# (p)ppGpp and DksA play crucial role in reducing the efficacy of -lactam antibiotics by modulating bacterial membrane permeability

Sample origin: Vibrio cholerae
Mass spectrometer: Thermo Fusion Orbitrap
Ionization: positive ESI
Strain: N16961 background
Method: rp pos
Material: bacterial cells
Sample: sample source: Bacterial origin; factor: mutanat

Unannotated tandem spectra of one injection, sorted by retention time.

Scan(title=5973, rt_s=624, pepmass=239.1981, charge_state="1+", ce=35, ions={53.9083: 15, 57.0702: 17, 84.9698: 16, 158.9168: 15, 192.8646: 15, 192.9931: 14, 199.0170: 16, 207.0621: 16, 239.1989: 100})

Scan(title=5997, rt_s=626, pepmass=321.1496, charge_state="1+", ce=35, ions={81.0702: 77, 100.9393: 68, 121.9019: 82, 310.2049: 89, 321.1473: 100})

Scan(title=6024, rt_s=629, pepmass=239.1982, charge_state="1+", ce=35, ions={52.9539: 10, 72.0448: 10, 130.1329: 11, 232.1915: 13, 239.1991: 100})

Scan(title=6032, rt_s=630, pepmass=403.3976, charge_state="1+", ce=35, ions={61.9429: 17, 61.9984: 17, 73.0472: 95, 91.0579: 83, 92.0749: 17, 96.0021: 18, 105.0702: 32, 112.1059: 18, 194.1130: 18, 237.0803: 29, 268.9789: 42, 285.0105: 100, 298.8733: 21, 299.0634: 20, 355.0710: 67, 356.0721: 20, 403.3998: 64})

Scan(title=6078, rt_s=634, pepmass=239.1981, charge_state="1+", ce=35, ions={81.0699: 14, 164.1150: 10, 239.1990: 100})

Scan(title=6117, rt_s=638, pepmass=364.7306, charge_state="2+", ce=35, ions={57.0702: 4, 73.0287: 5, 136.9316: 56, 154.9423: 46, 172.9524: 12, 173.5477: 13, 187.3129: 5, 192.9578: 20, 210.9687: 40, 228.9788: 14, 258.8470: 4, 293.1796: 8, 311.1896: 9, 375.1612: 8, 393.1730: 8, 429.1733: 9, 431.1884: 35, 432.1935: 4, 447.1839: 21, 448.1875: 9, 449.1998: 100, 450.2040: 18, 463.2133: 12, 593.2037: 4, 617.1920: 5, 685.4151: 41, 686.4202: 14, 716.0993: 4})

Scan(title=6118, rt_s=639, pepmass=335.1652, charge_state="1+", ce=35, ions={58.0343: 59, 78.0920: 63, 104.8846: 61, 149.9643: 71, 149.9823: 100, 150.0015: 70})

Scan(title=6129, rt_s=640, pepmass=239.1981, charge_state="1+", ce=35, ions={61.0484: 11, 61.8933: 13, 69.1020: 10, 107.9215: 10, 131.8770: 12, 154.0554: 10, 239.1992: 100})

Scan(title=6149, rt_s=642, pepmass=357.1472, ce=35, ions={57.0702: 5, 122.1014: 3, 150.9329: 3, 190.0541: 3, 262.7791: 3, 308.7232: 3, 311.0539: 4, 357.1482: 100})

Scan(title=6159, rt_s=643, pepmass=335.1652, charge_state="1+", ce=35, ions={128.0221: 96, 129.9726: 87, 185.1138: 78, 283.2482: 96, 301.3540: 100})

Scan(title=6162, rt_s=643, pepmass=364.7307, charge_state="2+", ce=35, ions={58.0654: 5, 136.9317: 52, 154.9423: 52, 168.9578: 4, 172.9529: 21, 179.9741: 5, 192.9578: 24, 197.9850: 4, 210.9688: 39, 228.9790: 17, 246.9621: 4, 293.1800: 7, 311.1906: 6, 375.1619: 6, 393.1722: 6, 429.1737: 16, 430.1765: 11, 431.1888: 29, 432.1915: 6, 444.8037: 4, 447.1841: 31, 448.1876: 19, 449.1996: 100, 450.2025: 9, 463.2153: 8, 573.0160: 4, 685.4155: 38, 686.4175: 15})

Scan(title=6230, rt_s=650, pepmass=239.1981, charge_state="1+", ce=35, ions={62.9082: 12, 64.9529: 15, 78.9928: 14, 119.0412: 13, 131.1533: 12, 203.1334: 14, 209.0064: 14, 239.1990: 100})

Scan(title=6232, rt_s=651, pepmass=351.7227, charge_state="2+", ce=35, ions={52.3464: 7, 54.3588: 6, 74.0967: 10, 84.6666: 6, 97.1017: 6, 136.9317: 53, 152.3487: 7, 154.9422: 40, 172.9524: 16, 188.1821: 7, 192.9581: 21, 205.5789: 7, 210.9686: 33, 227.7590: 7, 228.9789: 7, 306.4171: 6, 421.1698: 11, 431.1883: 28, 432.1919: 7, 449.1995: 100, 450.2027: 9, 463.2155: 7, 488.6390: 7, 518.7524: 6, 591.1919: 6, 659.3989: 28, 660.4039: 14, 662.0182: 8})

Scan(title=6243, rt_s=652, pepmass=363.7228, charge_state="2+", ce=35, ions={58.0653: 2, 136.9316: 23, 154.9424: 19, 161.9635: 3, 172.9528: 9, 174.9467: 3, 179.9740: 4, 192.9583: 11, 197.9843: 7, 210.9687: 22, 211.7621: 2, 228.9791: 6, 251.0482: 3, 291.1647: 2, 293.1793: 8, 311.1904: 8, 373.1463: 3, 429.1732: 56, 430.1769: 13, 447.1838: 100, 448.1868: 22, 461.1985: 10, 462.2026: 3, 547.4767: 2, 683.3985: 3})

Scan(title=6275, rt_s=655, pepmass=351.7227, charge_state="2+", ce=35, ions={52.7221: 6, 53.4604: 6, 61.1847: 5, 63.9916: 7, 73.3232: 6, 82.4095: 6, 106.4452: 6, 120.5271: 6, 133.7303: 6, 136.9316: 59, 154.9426: 45, 172.9530: 25, 192.9581: 23, 197.9841: 9, 210.9687: 41, 228.9795: 17, 304.7626: 6, 375.1624: 9, 393.1740: 6, 421.1667: 9, 431.0844: 6, 431.1885: 30, 432.1920: 6, 449.1992: 100, 450.2020: 26, 659.3994: 39, 660.4020: 15, 703.6314: 6})

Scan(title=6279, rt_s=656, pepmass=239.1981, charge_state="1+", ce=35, ions={52.9441: 19, 70.9351: 20, 70.9948: 19, 72.1065: 18, 126.8507: 21, 239.1989: 100})

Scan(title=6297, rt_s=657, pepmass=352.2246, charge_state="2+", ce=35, ions={59.1596: 8, 105.2388: 6, 136.9317: 64, 147.1030: 7, 154.9422: 53, 157.7286: 6, 167.7764: 7, 172.9529: 34, 179.9735: 6, 192.9578: 24, 193.7243: 6, 197.9847: 13, 209.2565: 7, 210.9686: 40, 228.9787: 12, 256.1906: 7, 267.8045: 6, 279.6575: 7, 421.1691: 16, 431.1885: 36, 449.1995: 100, 450.2026: 24, 451.2051: 7, 463.2161: 7, 638.6891: 7, 659.3989: 31, 660.4013: 12, 662.8956: 8})

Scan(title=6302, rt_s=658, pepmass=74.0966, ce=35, ions={52.4278: 6, 59.4067: 4, 74.0969: 100})

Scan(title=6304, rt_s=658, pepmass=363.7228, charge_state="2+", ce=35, ions={79.4701: 3, 89.0602: 17, 133.0862: 6, 136.9317: 22, 153.4991: 3, 154.9424: 15, 161.9635: 4, 172.9525: 8, 179.9738: 3, 192.9576: 13, 195.1232: 13, 197.9844: 7, 210.9688: 18, 228.9792: 8, 232.0766: 4, 233.0800: 8, 291.1635: 3, 293.1801: 7, 311.1905: 6, 373.1466: 4, 429.1733: 45, 430.1756: 11, 447.1837: 100, 448.1873: 20, 461.1997: 9, 555.6768: 3, 660.3091: 3, 683.3975: 4})

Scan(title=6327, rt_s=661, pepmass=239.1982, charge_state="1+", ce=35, ions={57.0701: 20, 76.9716: 18, 87.0844: 19, 89.0600: 23, 184.2033: 20, 239.1987: 100})

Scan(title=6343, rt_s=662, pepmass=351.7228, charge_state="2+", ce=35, ions={55.4346: 6, 66.2127: 6, 81.0702: 10, 103.9579: 6, 109.1016: 6, 136.9317: 54, 151.7136: 6, 154.9422: 42, 172.9527: 23, 192.9581: 19, 197.9851: 8, 210.9685: 42, 228.9794: 16, 245.7881: 6, 267.7291: 6, 346.6567: 6, 375.1627: 7, 388.4727: 7, 409.1385: 7, 421.1678: 11, 431.1884: 40, 449.1995: 100, 450.2012: 17, 463.2160: 8, 470.5402: 6, 498.6241: 6, 659.3997: 23, 660.4047: 10})

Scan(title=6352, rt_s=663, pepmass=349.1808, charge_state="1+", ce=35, ions={74.0967: 100, 127.9025: 54, 300.8112: 54, 349.1852: 62})

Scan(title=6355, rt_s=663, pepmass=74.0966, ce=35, ions={50.3930: 4, 51.0146: 4, 52.6435: 4, 54.5345: 4, 55.0544: 5, 57.1242: 5, 64.4471: 4, 74.0969: 100})

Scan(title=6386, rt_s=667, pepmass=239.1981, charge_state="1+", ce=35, ions={81.0704: 19, 95.8968: 14, 125.1220: 15, 221.2750: 13, 239.1992: 100})

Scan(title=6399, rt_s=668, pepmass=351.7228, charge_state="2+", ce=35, ions={50.3795: 12, 59.6330: 12, 69.0702: 19, 73.9174: 12, 81.0702: 38, 81.1205: 12, 83.0858: 14, 95.0858: 45, 109.1016: 27, 121.1017: 14, 128.4579: 13, 135.1177: 14, 136.9317: 58, 142.2153: 12, 154.9421: 38, 172.9526: 25, 177.4485: 13, 192.9576: 16, 193.5735: 11, 210.9686: 36, 265.9342: 14, 335.2963: 64, 431.1889: 27, 449.1992: 100, 450.2032: 20, 544.9922: 14, 659.3986: 29, 660.4021: 14})

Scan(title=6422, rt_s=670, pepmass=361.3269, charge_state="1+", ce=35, ions={140.9484: 4, 157.9845: 4, 193.0878: 4, 243.2101: 5, 320.7433: 6, 341.7464: 5, 361.3284: 100})

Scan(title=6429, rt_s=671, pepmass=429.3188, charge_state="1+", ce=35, ions={401.1673: 1, 429.3204: 100})

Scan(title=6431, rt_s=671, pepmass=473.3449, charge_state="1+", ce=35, ions={473.3468: 100})

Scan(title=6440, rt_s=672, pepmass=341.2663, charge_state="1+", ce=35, ions={63.9460: 2, 66.8862: 3, 111.8935: 2, 133.1032: 2, 139.0575: 2, 195.2456: 3, 341.2675: 100})

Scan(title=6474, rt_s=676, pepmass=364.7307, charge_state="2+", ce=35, ions={118.9210: 4, 136.9317: 58, 154.9423: 45, 172.9528: 20, 179.9740: 4, 192.9580: 22, 197.9846: 7, 210.9687: 46, 224.9851: 3, 228.9794: 15, 293.1797: 12, 311.1904: 8, 313.2061: 5, 375.1625: 8, 393.1723: 8, 429.1728: 13, 430.1756: 7, 431.1888: 33, 432.1907: 6, 447.1836: 28, 448.1871: 10, 449.1992: 100, 450.2038: 21, 463.2149: 7, 467.2098: 3, 475.2148: 4, 685.4144: 37, 686.4183: 15})

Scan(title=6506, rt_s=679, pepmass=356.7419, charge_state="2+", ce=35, ions={50.9842: 33, 55.0545: 41, 57.0702: 60, 60.2756: 33, 65.4510: 32, 71.0859: 47, 81.0704: 39, 85.1016: 41, 91.8848: 33, 95.0859: 38, 101.0600: 34, 153.8333: 33, 156.9752: 78, 173.5459: 62, 182.0071: 59, 215.1864: 35, 220.0228: 58, 238.0327: 35, 295.2123: 34, 304.5710: 44, 338.3431: 69, 364.1943: 35, 371.0683: 38, 431.2057: 89, 488.3222: 33, 495.5474: 36, 669.4343: 100, 670.4423: 43})

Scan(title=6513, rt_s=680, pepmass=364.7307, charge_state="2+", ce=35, ions={58.0655: 3, 118.9212: 4, 136.9317: 56, 154.9423: 43, 172.9529: 18, 174.9474: 4, 179.9739: 3, 192.9581: 21, 197.9846: 4, 210.9686: 38, 228.9793: 13, 293.1798: 10, 295.1960: 3, 311.1902: 8, 313.2065: 3, 375.1619: 9, 393.1731: 8, 429.1738: 9, 430.1764: 4, 431.1886: 29, 432.1916: 7, 447.1838: 19, 448.1868: 6, 449.1993: 100, 450.2028: 18, 463.2144: 8, 685.4147: 35, 686.4178: 16})

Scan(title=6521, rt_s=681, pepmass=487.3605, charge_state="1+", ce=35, ions={173.5362: 1, 487.3625: 100})

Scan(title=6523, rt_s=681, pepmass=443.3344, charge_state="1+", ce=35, ions={261.1317: 1, 443.3360: 100})

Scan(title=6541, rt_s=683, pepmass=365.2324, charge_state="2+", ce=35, ions={118.9211: 4, 136.9316: 55, 154.9422: 47, 168.9578: 3, 172.9529: 20, 179.9740: 3, 192.9579: 21, 197.9845: 4, 210.9686: 37, 228.9792: 14, 293.1797: 10, 311.1903: 6, 313.2065: 5, 375.1627: 9, 393.1728: 6, 429.1730: 8, 431.1888: 30, 432.1920: 7, 447.1836: 17, 448.1882: 4, 449.1992: 100, 450.2026: 20, 451.2032: 4, 463.2149: 8, 467.2095: 3, 685.4139: 38, 686.4178: 14, 687.4245: 4})

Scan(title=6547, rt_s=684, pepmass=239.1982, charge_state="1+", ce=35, ions={61.0202: 17, 89.0600: 25, 100.9410: 20, 147.1175: 18, 174.1244: 20, 239.1993: 100})

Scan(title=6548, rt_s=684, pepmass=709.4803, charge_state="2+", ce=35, ions={67.0546: 7, 69.0703: 7, 71.0860: 6, 81.0704: 11, 83.0859: 6, 95.0860: 11, 97.1016: 6, 109.1017: 7, 121.1016: 5, 290.9353: 19, 308.9459: 6, 429.1736: 7, 431.1894: 5, 447.1834: 11, 449.1992: 18, 509.1407: 5, 527.1508: 10, 529.1661: 13, 549.4898: 100, 550.4930: 25, 554.1978: 6, 570.1921: 14, 572.2086: 23, 583.1771: 5, 585.1921: 6, 685.4141: 7, 709.4877: 16, 869.4753: 10})

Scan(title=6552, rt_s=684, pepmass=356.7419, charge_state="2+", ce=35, ions={55.0544: 8, 57.0703: 14, 67.0544: 9, 69.0703: 23, 71.0859: 15, 81.0703: 16, 83.0860: 23, 85.1014: 10, 93.0700: 7, 95.0859: 22, 97.0651: 8, 97.1017: 21, 107.0857: 8, 109.1016: 12, 111.0807: 6, 111.1171: 10, 114.0916: 10, 121.1018: 11, 135.1172: 14, 149.1328: 9, 156.9751: 8, 303.3057: 16, 310.3108: 14, 321.3165: 27, 322.3196: 9, 338.3430: 100, 339.3464: 36, 669.4370: 7})

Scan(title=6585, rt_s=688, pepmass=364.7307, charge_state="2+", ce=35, ions={118.9211: 3, 136.9317: 57, 154.9423: 44, 168.9581: 3, 172.9529: 20, 174.9474: 3, 192.9580: 20, 197.9844: 4, 210.9687: 40, 224.9843: 3, 228.9793: 13, 293.1801: 10, 295.1959: 3, 311.1903: 7, 313.2056: 4, 375.1623: 9, 393.1732: 7, 429.1728: 11, 431.1887: 31, 432.1913: 6, 447.1839: 17, 448.1870: 5, 449.1992: 100, 450.2026: 19, 463.2154: 7, 467.2106: 3, 685.4144: 34, 686.4173: 15})

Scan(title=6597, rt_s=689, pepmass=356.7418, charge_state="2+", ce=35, ions={57.0701: 39, 66.7730: 13, 69.0701: 23, 71.0858: 19, 81.0702: 19, 83.0858: 23, 93.7505: 14, 95.0857: 23, 97.1015: 27, 109.1015: 18, 111.1170: 17, 135.9201: 14, 156.9752: 28, 182.0066: 43, 194.9910: 21, 210.9334: 13, 220.0225: 21, 310.3109: 28, 311.3156: 13, 321.3155: 17, 338.3431: 100, 339.3459: 50, 419.0467: 14, 431.2058: 37, 451.2319: 16, 603.4035: 15, 669.4365: 40, 670.4377: 23})

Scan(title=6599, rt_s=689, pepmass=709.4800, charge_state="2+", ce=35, ions={67.0546: 6, 69.0703: 6, 71.0860: 6, 81.0703: 12, 83.0860: 8, 85.1017: 4, 95.0860: 13, 97.1016: 5, 109.1017: 5, 290.9353: 16, 308.9463: 9, 429.1737: 6, 431.1899: 7, 447.1835: 10, 449.1997: 18, 509.1388: 5, 527.1511: 9, 529.1656: 13, 549.4899: 100, 550.4935: 26, 554.1974: 6, 570.1928: 14, 572.2086: 22, 585.1918: 5, 685.4151: 6, 709.4824: 11, 728.4551: 5, 869.4765: 12})

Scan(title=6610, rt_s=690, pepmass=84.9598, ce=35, ions={51.9050: 85, 57.0022: 79, 57.3227: 79, 73.6491: 85, 84.9601: 100})

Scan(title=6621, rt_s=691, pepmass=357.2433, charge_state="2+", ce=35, ions={57.0702: 64, 60.0984: 30, 71.0858: 55, 73.6678: 29, 81.0702: 29, 83.1686: 31, 97.1016: 40, 153.8625: 32, 156.9751: 78, 173.5487: 34, 182.0068: 31, 194.9909: 30, 200.0171: 31, 214.9781: 30, 220.0223: 34, 229.6366: 29, 238.0328: 53, 245.2204: 29, 261.8971: 29, 268.5210: 30, 295.2125: 29, 339.3466: 47, 431.2057: 63, 617.2118: 37, 638.1426: 32, 669.4371: 100, 670.4429: 37, 671.4326: 32})

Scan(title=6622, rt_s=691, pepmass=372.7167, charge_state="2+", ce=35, ions={57.0703: 36, 67.0547: 19, 69.0703: 17, 71.0860: 35, 81.0703: 24, 95.0860: 26, 138.9644: 16, 156.9754: 57, 182.0070: 51, 194.9911: 30, 195.9462: 24, 200.0174: 18, 213.0011: 17, 213.9569: 60, 220.0229: 34, 226.9410: 32, 238.0334: 30, 269.9828: 25, 295.2127: 16, 309.1521: 22, 431.2059: 50, 433.2217: 17, 445.1476: 21, 451.2323: 20, 508.2141: 18, 549.4890: 16, 669.4366: 100, 670.4392: 47})

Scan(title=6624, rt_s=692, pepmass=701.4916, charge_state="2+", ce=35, ions={67.0544: 10, 69.0701: 11, 71.0859: 7, 81.0701: 12, 83.0857: 8, 95.0860: 15, 109.1016: 7, 236.9418: 9, 261.9734: 7, 274.9574: 25, 279.9837: 10, 292.9682: 34, 299.9894: 8, 311.2947: 7, 318.0001: 30, 330.9839: 10, 348.9947: 8, 511.1731: 15, 549.4898: 100, 550.4933: 24, 554.2149: 35, 555.2177: 8, 556.2305: 24, 567.1981: 16, 569.2130: 10, 803.4130: 10, 805.4292: 9, 853.4987: 7})

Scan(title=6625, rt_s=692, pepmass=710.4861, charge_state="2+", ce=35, ions={67.0546: 13, 69.0702: 15, 71.0860: 9, 81.0703: 22, 83.0860: 12, 95.0860: 19, 97.1017: 9, 109.1017: 10, 120.9667: 17, 164.0088: 25, 290.9351: 30, 308.9460: 12, 429.1733: 9, 447.1843: 12, 449.2006: 21, 450.2031: 9, 527.1503: 9, 529.1653: 15, 547.4747: 13, 549.4899: 100, 550.4935: 93, 551.4970: 20, 569.4572: 22, 570.1926: 16, 572.2083: 24, 573.2109: 10, 710.4783: 54, 870.4801: 9})

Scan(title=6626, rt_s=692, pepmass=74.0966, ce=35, ions={55.0544: 5, 60.6489: 5, 63.1633: 4, 74.0968: 100})

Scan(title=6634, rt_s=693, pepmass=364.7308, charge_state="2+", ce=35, ions={118.9211: 3, 136.9317: 55, 154.9423: 47, 168.9580: 3, 172.9529: 21, 174.9471: 3, 179.9736: 3, 192.9580: 23, 197.9846: 3, 210.9687: 38, 224.9841: 3, 228.9793: 13, 293.1799: 9, 311.1908: 9, 313.2067: 4, 375.1624: 7, 393.1732: 7, 429.1735: 9, 431.1887: 32, 432.1923: 6, 447.1835: 14, 448.1868: 4, 449.1993: 100, 450.2027: 18, 463.2148: 6, 467.2105: 3, 685.4145: 37, 686.4177: 16})

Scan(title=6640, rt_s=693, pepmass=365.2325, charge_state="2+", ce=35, ions={118.9211: 4, 136.9317: 58, 154.9423: 47, 168.9580: 4, 172.9529: 21, 174.9475: 3, 192.9580: 23, 197.9844: 4, 210.9687: 39, 224.9842: 3, 228.9793: 15, 293.1799: 10, 311.1906: 7, 313.2064: 4, 375.1620: 10, 393.1730: 7, 429.1733: 9, 431.1886: 33, 432.1924: 6, 447.1834: 15, 448.1878: 3, 449.1992: 100, 450.2026: 23, 451.2062: 4, 463.2154: 8, 685.4143: 38, 686.4175: 14, 687.4216: 5})

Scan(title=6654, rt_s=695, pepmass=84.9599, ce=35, ions={73.3327: 100})

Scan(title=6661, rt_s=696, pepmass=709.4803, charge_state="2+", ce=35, ions={67.0546: 6, 69.0704: 6, 71.0860: 6, 81.0703: 12, 83.0860: 7, 95.0859: 11, 97.1017: 5, 109.1017: 7, 121.1017: 5, 237.2221: 4, 308.9459: 16, 322.9616: 6, 333.9781: 4, 447.1838: 13, 449.1991: 20, 463.2168: 5, 527.1495: 10, 529.1661: 13, 549.4899: 100, 550.4933: 23, 554.1971: 7, 570.1923: 12, 572.2087: 19, 585.1947: 5, 685.4150: 5, 709.4828: 14, 728.4551: 5, 869.4765: 12})
